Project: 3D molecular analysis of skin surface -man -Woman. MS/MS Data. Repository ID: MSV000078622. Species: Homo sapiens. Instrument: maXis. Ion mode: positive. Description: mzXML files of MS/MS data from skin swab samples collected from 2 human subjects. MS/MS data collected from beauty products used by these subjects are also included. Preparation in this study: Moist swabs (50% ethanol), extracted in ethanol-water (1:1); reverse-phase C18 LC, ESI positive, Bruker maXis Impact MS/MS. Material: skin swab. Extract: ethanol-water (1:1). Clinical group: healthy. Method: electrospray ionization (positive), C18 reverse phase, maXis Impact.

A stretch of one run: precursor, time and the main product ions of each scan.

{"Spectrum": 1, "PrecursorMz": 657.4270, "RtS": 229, "peakList": {"125.061": 29,"133.063": 36,"149.059": 43,"180.070": 33,"181.049": 45,"182.066": 28,"307.081": 35,"339.143": 39,"343.100": 100,"352.003": 27,"387.142": 28,"596.978": 28,"643.197": 29,"655.351": 26}}

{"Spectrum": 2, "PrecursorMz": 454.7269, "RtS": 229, "peakList": {"146.093": 86,"155.083": 60,"177.107": 100,"221.140": 77,"225.969": 71,"241.145": 77,"249.001": 60,"276.125": 60,"287.148": 68,"297.161": 65,"414.285": 61,"435.286": 60,"450.153": 65,"453.160": 84}}

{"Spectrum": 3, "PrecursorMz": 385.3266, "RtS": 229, "peakList": {"135.081": 88,"163.043": 68,"211.170": 92,"257.957": 80,"270.029": 68,"271.102": 100,"272.168": 92,"290.073": 76,"312.077": 88,"345.160": 68,"345.903": 72,"351.123": 74,"383.147": 70,"383.210": 82}}

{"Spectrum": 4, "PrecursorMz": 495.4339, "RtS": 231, "peakList": {"139.049": 51,"295.162": 38,"312.056": 40,"327.142": 37,"350.001": 37,"359.035": 41,"376.187": 41,"408.228": 41,"474.298": 43,"489.283": 50,"489.967": 39,"491.282": 100,"491.941": 44,"493.315": 40}}

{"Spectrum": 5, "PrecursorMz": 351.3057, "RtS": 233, "peakList": {"137.061": 41,"160.134": 39,"167.072": 45,"171.072": 52,"195.098": 44,"217.075": 39,"236.168": 43,"242.993": 41,"245.098": 54,"265.140": 39,"270.026": 57,"333.206": 41,"342.304": 40,"349.207": 100}}

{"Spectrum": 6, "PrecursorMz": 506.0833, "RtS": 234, "peakList": {"163.122": 39,"164.081": 41,"188.097": 48,"212.140": 37,"221.133": 100,"225.126": 54,"249.098": 39,"335.116": 39,"340.139": 39,"375.234": 42,"409.121": 49,"491.284": 46,"497.296": 41,"499.290": 42}}

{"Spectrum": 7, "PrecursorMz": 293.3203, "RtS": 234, "peakList": {"97.071": 94,"98.093": 64,"109.066": 59,"142.126": 68,"161.138": 100,"195.095": 70,"246.970": 60,"247.077": 54,"273.111": 54,"273.223": 89,"273.960": 64,"274.221": 60,"275.197": 60,"291.228": 70}}

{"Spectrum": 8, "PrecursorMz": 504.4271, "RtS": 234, "peakList": {"115.079": 45,"177.112": 53,"186.063": 51,"199.122": 100,"221.135": 50,"243.139": 56,"265.168": 52,"287.172": 62,"293.206": 49,"309.184": 59,"365.964": 51,"485.685": 55,"486.238": 47,"487.229": 52}}

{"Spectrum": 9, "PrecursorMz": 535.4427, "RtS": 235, "peakList": {"102.068": 54,"188.108": 42,"207.081": 61,"210.113": 100,"232.135": 100,"254.136": 68,"266.876": 50,"366.878": 47,"382.886": 45,"383.163": 44,"453.669": 42,"476.089": 43,"481.654": 43,"506.300": 56}}

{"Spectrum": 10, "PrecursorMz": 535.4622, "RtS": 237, "peakList": {"133.083": 52,"191.102": 44,"221.148": 100,"228.084": 50,"265.168": 49,"309.176": 45,"310.079": 46,"310.189": 50,"450.211": 46,"478.139": 48,"503.705": 60,"523.160": 46,"533.266": 57,"533.299": 61}}

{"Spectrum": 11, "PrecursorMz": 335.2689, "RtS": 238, "peakList": {"174.993": 80,"224.829": 96,"241.277": 94,"262.921": 80,"274.134": 76,"275.150": 100,"296.074": 92,"299.921": 71,"301.170": 78,"322.029": 65,"333.159": 100,"333.189": 84}}

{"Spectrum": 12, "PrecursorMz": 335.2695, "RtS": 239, "peakList": {"121.096": 38,"127.072": 38,"129.069": 42,"130.084": 36,"137.059": 37,"161.980": 42,"167.074": 36,"169.892": 42,"219.137": 38,"232.145": 36,"260.124": 46,"287.151": 36,"293.096": 39,"333.161": 100}}
